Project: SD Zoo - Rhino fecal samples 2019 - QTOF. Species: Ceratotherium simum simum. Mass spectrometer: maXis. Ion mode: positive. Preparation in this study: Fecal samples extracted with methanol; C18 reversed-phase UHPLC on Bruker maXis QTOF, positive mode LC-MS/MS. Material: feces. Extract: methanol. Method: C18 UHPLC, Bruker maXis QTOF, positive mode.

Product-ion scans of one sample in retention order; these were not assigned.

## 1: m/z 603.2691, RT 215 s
227.0604, int 197
228.0635, int 22
245.0710, int 407
246.0741, int 36
263.0811, int 569
264.0837, int 58
281.0916, int 47
415.1642, int 999
416.1677, int 201
417.1696, int 46
433.1763, int 56

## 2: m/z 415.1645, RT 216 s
153.0218, int 38
171.0342, int 33
189.0449, int 58
209.0493, int 188
227.0595, int 591
228.0641, int 62
245.0702, int 999
246.0737, int 124
263.0809, int 713
264.0851, int 103
281.0912, int 42
413.2628, int 27
415.1680, int 51

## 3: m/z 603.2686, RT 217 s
227.0604, int 364
228.0641, int 44
245.0721, int 467
246.0726, int 44
249.0875, int 22
263.0813, int 637
264.0836, int 59
265.0808, int 21
267.0757, int 27
281.0907, int 68
287.1189, int 20
293.0863, int 22
299.1374, int 23
304.1486, int 20
325.0832, int 22
329.1583, int 24
397.1522, int 22
413.1793, int 27
415.1645, int 999
416.1658, int 192
417.1640, int 64
419.1656, int 21
433.1790, int 43

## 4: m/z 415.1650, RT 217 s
110.0734, int 56
131.0833, int 36
149.1014, int 31
154.1199, int 43
189.0446, int 57
191.1141, int 30
209.0493, int 84
224.1001, int 34
227.0607, int 451
228.0639, int 46
232.0334, int 34
245.0702, int 999
246.0752, int 98
263.0802, int 615
264.0812, int 74
266.1436, int 31
279.0876, int 34
281.0775, int 38
287.1645, int 60
298.1143, int 31
371.1272, int 32
398.2489, int 36
412.2597, int 38
413.1788, int 34
413.2510, int 71
415.1664, int 108

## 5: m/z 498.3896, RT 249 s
85.0663, int 36
86.0999, int 37
114.0932, int 111
140.1428, int 60
180.1037, int 35
193.0807, int 36
197.1066, int 35
199.1802, int 134
216.2052, int 55
251.1256, int 36
269.1374, int 43
295.1200, int 33
314.0702, int 33
325.1189, int 53
373.2123, int 489
374.2157, int 130
385.3134, int 69
401.1867, int 43
439.3508, int 98
440.3521, int 60
460.2332, int 41
464.1905, int 34
495.3001, int 80
496.3030, int 49
498.3914, int 999

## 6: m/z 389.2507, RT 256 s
84.0815, int 41
91.0575, int 37
97.0646, int 40
107.0816, int 37
121.0639, int 47
121.1060, int 54
123.0793, int 40
133.1012, int 49
143.0852, int 40
147.1191, int 47
149.0594, int 39
167.1028, int 75
195.1362, int 36
212.0802, int 36
242.0917, int 37
272.2036, int 38
298.1805, int 37
387.2378, int 48
389.2517, int 999

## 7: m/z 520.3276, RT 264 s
93.0716, int 51
116.0693, int 39
124.0476, int 44
144.0105, int 40
147.0803, int 58
156.0771, int 43
163.1133, int 46
199.1809, int 78
201.1298, int 40
216.1224, int 38
263.1293, int 42
283.0494, int 43
291.1939, int 46
343.0923, int 45
351.2139, int 40
367.1789, int 50
384.2580, int 50
402.2649, int 65
420.2805, int 45
518.2428, int 76
518.2849, int 55
520.3247, int 999

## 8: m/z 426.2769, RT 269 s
84.0810, int 39
109.1035, int 39
118.0859, int 297
122.0984, int 41
123.0811, int 41
126.0926, int 118
136.0588, int 50
144.1029, int 136
146.0267, int 40
149.0974, int 39
153.0824, int 41
161.1281, int 53
168.1032, int 60
170.1181, int 38
178.0886, int 50
180.1023, int 44
181.0852, int 38
223.0975, int 48
261.0788, int 43
267.1218, int 59
272.1509, int 79
279.1581, int 41
300.1872, int 114
301.1914, int 999
302.1936, int 261
317.1833, int 44
338.2345, int 49
352.2490, int 40
356.2499, int 41
365.1666, int 47
367.1834, int 66
383.1712, int 42
410.2884, int 65
411.3031, int 41
424.3022, int 119
426.2746, int 431

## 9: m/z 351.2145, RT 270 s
84.0816, int 54
109.0675, int 50
109.1019, int 49
123.1153, int 59
135.1163, int 54
143.0847, int 55
148.0764, int 54
149.0609, int 50
175.0762, int 53
237.1097, int 52
291.1126, int 53
293.1370, int 118
349.1974, int 80
351.2133, int 999

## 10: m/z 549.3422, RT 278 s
285.1612, int 24
299.1251, int 22
299.1764, int 422
300.1844, int 999
301.1884, int 174
424.2622, int 98
425.2677, int 182
426.2706, int 50
547.3510, int 25
549.3444, int 245

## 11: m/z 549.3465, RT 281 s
123.0417, int 80
126.0885, int 66
167.0726, int 46
217.0888, int 50
269.1428, int 48
285.1729, int 48
291.1107, int 46
293.2092, int 55
299.1766, int 363
300.1830, int 999
301.1883, int 271
305.1318, int 53
365.1660, int 46
423.2460, int 60
424.2542, int 147
425.2652, int 255
426.2749, int 208
427.2757, int 63
529.2976, int 49
547.2713, int 65
547.3488, int 96
549.3514, int 445

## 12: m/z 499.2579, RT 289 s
121.1018, int 21
137.0606, int 26
145.1039, int 27
179.0716, int 23
213.0828, int 30
231.0956, int 21
251.0989, int 58
267.1198, int 37
269.1065, int 275
270.1115, int 33
287.1176, int 647
288.1189, int 102
303.0946, int 23
305.1286, int 999
306.1297, int 113
309.1215, int 30
323.1397, int 46
369.1795, int 20
386.2751, int 60
499.2590, int 124

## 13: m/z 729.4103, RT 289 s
137.0589, int 71
269.1100, int 68
287.1174, int 228
288.1145, int 38
305.1288, int 571
306.1303, int 67
325.1374, int 45
331.0763, int 44
351.2087, int 56
365.1999, int 38
387.1747, int 37
496.2333, int 43
497.2476, int 37
499.2573, int 999
500.2628, int 309
501.2496, int 52
727.4033, int 93

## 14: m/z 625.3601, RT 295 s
156.1755, int 35
295.1069, int 29
393.9691, int 37
413.9766, int 27
455.9909, int 29
475.9920, int 33
477.9891, int 52
540.0075, int 123
541.0107, int 29
558.0193, int 38
622.0286, int 999
623.0333, int 265

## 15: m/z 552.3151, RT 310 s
93.0723, int 99
105.0681, int 132
109.0657, int 137
123.0459, int 115
128.1075, int 112
163.1087, int 124
183.1218, int 107
204.0780, int 95
235.1256, int 131
325.1552, int 95
333.1808, int 96
351.1393, int 105
450.2744, int 100
516.3138, int 179
534.3229, int 999
535.3246, int 487
549.2943, int 122
549.3338, int 142
550.3456, int 114
550.3931, int 164

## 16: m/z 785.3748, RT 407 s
137.0963, int 36
181.0720, int 29
251.1211, int 32
291.2301, int 26
782.4854, int 27
785.3712, int 999

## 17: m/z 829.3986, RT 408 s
209.0811, int 32
211.0920, int 25
275.2065, int 29
353.2019, int 26
371.1625, int 36
429.2364, int 23
437.2150, int 34
829.3977, int 999

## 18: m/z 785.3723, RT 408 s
181.0845, int 35
195.1080, int 35
247.2040, int 39
291.2292, int 31
309.1358, int 34
385.1858, int 34
422.2391, int 35
425.2301, int 38
441.2026, int 39
785.3769, int 999

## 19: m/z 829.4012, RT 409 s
147.1182, int 23
177.1103, int 21
223.0976, int 24
344.2421, int 24
728.4523, int 23
747.0150, int 26
827.4418, int 20
829.3979, int 999

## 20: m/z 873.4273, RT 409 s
133.0850, int 22
197.0815, int 26
221.1287, int 22
253.1069, int 25
291.2284, int 26
793.5413, int 31
873.4252, int 999

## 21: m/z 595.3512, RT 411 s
89.0601, int 71
117.0928, int 52
123.0431, int 58
133.0854, int 88
165.0940, int 71
169.0516, int 55
177.1132, int 115
181.0827, int 70
235.1289, int 84
237.1122, int 84
251.0788, int 53
253.1378, int 60
291.2285, int 90
363.1807, int 71
451.2251, int 61
495.2568, int 62
521.2674, int 54
551.3264, int 104
567.2712, int 75
592.3273, int 71
593.3409, int 158
595.3503, int 999

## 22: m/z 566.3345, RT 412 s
89.0587, int 294
93.0739, int 201
95.0867, int 267
109.1023, int 187
121.0633, int 298
123.0441, int 270
133.0867, int 218
135.1017, int 201
135.1176, int 286
177.1158, int 490
191.0673, int 213
193.0831, int 185
209.0772, int 180
287.1508, int 213
291.2332, int 187
295.1094, int 204
337.2062, int 223
407.2044, int 315
451.2305, int 277
453.2072, int 187
507.2698, int 230
529.3149, int 286
529.8144, int 232
540.2984, int 289
563.9905, int 225
564.3247, int 461
566.3360, int 999

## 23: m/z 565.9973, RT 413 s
89.0597, int 97
121.0644, int 121
124.0816, int 66
133.0867, int 154
147.0810, int 60
157.0212, int 57
171.1202, int 60
177.1119, int 107
199.1037, int 56
210.1198, int 59
247.2057, int 97
265.1139, int 75
279.1250, int 56
363.1826, int 77
391.2133, int 57
407.1993, int 94
451.2259, int 76
523.2818, int 67
529.3238, int 105
564.0018, int 163
564.3206, int 70
565.9976, int 999

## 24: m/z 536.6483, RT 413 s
89.0591, int 249
91.0537, int 108
102.0702, int 187
121.0644, int 109
133.1016, int 130
144.0778, int 161
147.0816, int 109
179.0699, int 194
179.1024, int 108
199.0932, int 141
207.0542, int 113
247.2078, int 170
277.0928, int 108
295.1162, int 118
351.1816, int 115
353.2049, int 127
363.1795, int 128
451.2282, int 170
534.3724, int 138
534.6407, int 361
534.9689, int 388
536.6475, int 999

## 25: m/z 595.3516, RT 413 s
109.1026, int 63
121.0650, int 61
122.1001, int 52
123.0401, int 51
133.0871, int 59
147.0830, int 60
165.0914, int 60
166.0899, int 49
177.1116, int 119
197.0801, int 67
237.1061, int 69
255.1479, int 65
295.1500, int 70
311.1476, int 63
323.1450, int 58
341.1565, int 55
343.1884, int 45
353.2053, int 43
388.2000, int 68
409.1597, int 45
495.2529, int 47
525.2765, int 85
537.2552, int 44
539.2720, int 81
551.3277, int 51
567.2570, int 61
593.3400, int 84
595.3527, int 999

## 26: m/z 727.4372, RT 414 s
89.0593, int 27
102.0679, int 14
119.0877, int 10
121.0696, int 7
123.0435, int 7
124.0808, int 10
133.0874, int 37
144.0798, int 12
155.0986, int 16
166.0917, int 16
177.1135, int 19
210.1206, int 8
237.1098, int 7
247.2066, int 29
255.1678, int 8
271.1526, int 7
291.2354, int 14
293.1335, int 9
309.1620, int 14
311.1432, int 7
363.1785, int 9
365.1760, int 7
407.2023, int 18
412.2037, int 8
451.2368, int 12
471.2495, int 7
661.3976, int 8
683.4014, int 20
683.9101, int 29
684.4022, int 9
684.8888, int 8
724.4265, int 12
724.5173, int 14
724.9217, int 12
725.3775, int 10
727.4343, int 999

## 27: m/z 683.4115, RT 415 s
89.0624, int 9
121.0672, int 12
123.0412, int 7
133.0872, int 35
135.1169, int 9
144.0758, int 7
155.0997, int 8
165.0903, int 12
177.1133, int 17
179.0661, int 9
195.1011, int 11
197.1230, int 8
221.1381, int 8
247.2038, int 18
248.2104, int 7
249.1175, int 7
255.1216, int 8
291.2324, int 21
368.2167, int 8
405.2020, int 7
451.2340, int 13
539.2833, int 10
639.3706, int 8
639.8875, int 22
640.3819, int 10
640.8519, int 11
645.4330, int 7
680.4055, int 19
680.9005, int 10
681.3680, int 8
681.4002, int 13
683.4097, int 999

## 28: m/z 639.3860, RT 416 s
89.0616, int 23
121.0642, int 13
123.0426, int 17
133.0868, int 54
134.0944, int 17
135.1148, int 8
137.0598, int 12
166.0907, int 12
193.0807, int 8
209.0780, int 12
219.1387, int 9
221.1420, int 9
247.2078, int 15
267.1232, int 13
275.1199, int 10
279.1192, int 9
281.1343, int 9
288.1525, int 9
293.2121, int 9
311.1514, int 8
341.2070, int 19
351.1906, int 10
367.2162, int 10
407.2131, int 9
425.2157, int 8
451.2319, int 11
517.3354, int 8
596.3203, int 8
597.3279, int 12
623.3931, int 11
636.3757, int 21
637.3710, int 15
639.3812, int 999

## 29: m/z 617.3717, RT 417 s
80.0562, int 17
89.0595, int 20
102.0700, int 15
121.0661, int 23
123.0421, int 17
133.0865, int 41
137.0596, int 15
147.0808, int 18
164.0831, int 14
171.0629, int 14
177.1119, int 21
188.1048, int 22
247.2044, int 27
269.9397, int 25
274.9370, int 16
283.1209, int 15
309.9543, int 16
319.2255, int 45
323.1592, int 21
329.9552, int 24
331.9594, int 14
345.2468, int 15
351.9564, int 19
393.9653, int 20
413.9866, int 30
415.9714, int 36
455.9912, int 45
476.0023, int 34
477.9896, int 108
538.2222, int 17
540.0078, int 271
558.0154, int 61
574.3245, int 16
614.8726, int 16
615.3655, int 18
617.3700, int 999

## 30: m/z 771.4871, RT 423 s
197.0852, int 24
209.0779, int 28
235.1337, int 22
253.1237, int 23
337.1689, int 25
345.2380, int 48
469.3342, int 38
727.9353, int 22
769.4891, int 21
771.4865, int 999

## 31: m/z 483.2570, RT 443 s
121.0637, int 53
123.0416, int 88
155.0102, int 74
177.1284, int 83
179.0651, int 52
181.0857, int 63
195.0992, int 86
209.0846, int 57
223.0993, int 64
237.1086, int 146
481.2599, int 71
481.3665, int 999
483.2632, int 55

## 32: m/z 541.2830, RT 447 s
102.0900, int 22
123.0417, int 34
123.0797, int 22
137.0567, int 27
165.0878, int 21
179.0686, int 43
181.0782, int 42
221.1164, int 21
225.0848, int 25
237.1098, int 31
283.2636, int 115
284.2722, int 21
295.1521, int 33
340.3223, int 233
341.3237, int 37
365.1584, int 25
366.3353, int 25
409.1729, int 22
453.2296, int 37
454.2485, int 21
497.2902, int 42
498.2993, int 25
512.2465, int 32
523.2654, int 30
538.2556, int 33
539.2706, int 22
541.2833, int 999

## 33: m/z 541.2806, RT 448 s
58.9604, int 47
102.0907, int 90
107.0859, int 36
123.0426, int 78
123.1164, int 75
181.0851, int 55
193.0830, int 37
195.0981, int 54
211.0966, int 57
235.1311, int 43
237.1170, int 41
251.1273, int 56
251.1677, int 35
255.1246, int 42
283.2628, int 171
284.2753, int 89
295.1228, int 35
340.3237, int 334
341.3229, int 119
453.2247, int 40
465.2316, int 43
478.2282, int 40
481.3723, int 35
497.2997, int 42
512.2502, int 37
538.2056, int 36
538.2579, int 126
539.2704, int 127
541.2835, int 999

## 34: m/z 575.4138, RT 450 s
123.0441, int 26
195.0992, int 20
223.0970, int 19
255.1199, int 30
285.1389, int 27
535.2713, int 157
573.3810, int 26
575.4124, int 999

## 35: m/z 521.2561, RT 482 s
107.0851, int 9
123.0412, int 11
163.0734, int 9
177.0897, int 9
197.0777, int 11
237.1093, int 11
251.1286, int 17
363.1837, int 10
449.2684, int 22
450.2798, int 22
462.2483, int 54
463.2452, int 32
478.2274, int 9
493.2597, int 52
506.2352, int 12
519.2581, int 271
519.3792, int 14
521.2548, int 999

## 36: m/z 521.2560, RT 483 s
123.0425, int 9
138.0735, int 8
141.0923, int 8
145.1085, int 8
179.1126, int 8
192.0760, int 9
205.1201, int 10
335.1833, int 9
433.2015, int 22
434.2500, int 12
448.2299, int 13
449.2762, int 40
450.2715, int 8
461.2268, int 11
462.2429, int 44
463.2462, int 33
464.2508, int 10
478.2360, int 7
479.2474, int 11
492.2127, int 9
493.2613, int 42
494.2708, int 15
506.2250, int 15
519.2615, int 191
519.3762, int 16
521.2556, int 999

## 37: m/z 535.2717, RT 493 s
103.0080, int 10
123.0420, int 24
181.0816, int 11
363.1781, int 11
433.2077, int 10
433.2407, int 11
447.2167, int 12
448.2509, int 12
463.2547, int 13
463.2909, int 28
476.2592, int 48
477.2695, int 19
507.2772, int 21
533.2327, int 10
533.2804, int 11
533.3438, int 13
535.2710, int 999

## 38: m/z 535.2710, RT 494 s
165.0518, int 5
165.0891, int 5
179.0719, int 6
181.0870, int 6
197.0796, int 7
209.0794, int 5
237.1118, int 5
249.1107, int 6
251.1296, int 6
253.1110, int 6
311.1531, int 5
363.1690, int 6
447.2204, int 8
447.2691, int 6
448.2299, int 6
448.2671, int 8
461.2617, int 8
462.2404, int 11
463.2846, int 28
464.2886, int 9
476.2569, int 37
477.2606, int 17
492.2358, int 5
493.2727, int 7
506.2351, int 13
507.2749, int 32
508.2805, int 9
520.2448, int 21
522.2506, int 5
533.3823, int 9
535.2708, int 999

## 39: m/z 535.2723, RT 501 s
123.0431, int 24
137.0569, int 14
207.0307, int 13
223.0684, int 29
225.0436, int 14
237.1140, int 14
267.0014, int 24
285.0111, int 36
286.0116, int 19
293.1313, int 12
299.0626, int 25
309.1350, int 13
355.0685, int 39
433.1992, int 16
434.2463, int 20
435.2309, int 40
436.2588, int 15
437.2668, int 55
438.2436, int 14
438.2749, int 14
447.2220, int 64
448.2165, int 14
448.2533, int 15
449.2360, int 60
462.2329, int 13
463.2563, int 21
464.2790, int 16
465.3036, int 27
506.2249, int 18
507.2759, int 76
508.2749, int 43
509.2903, int 97
510.2951, int 42
533.2635, int 16
533.3848, int 17
535.2705, int 999

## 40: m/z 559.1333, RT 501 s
123.0449, int 63
139.0791, int 50
177.0878, int 104
181.0837, int 94
183.0639, int 98
193.0859, int 59
195.0997, int 84
197.0786, int 69
211.0931, int 52
235.1262, int 56
237.1129, int 71
238.1142, int 72
255.1215, int 61
309.1629, int 53
311.1471, int 77
367.2067, int 63
501.2760, int 60
556.3351, int 63
557.3790, int 53
559.1313, int 999
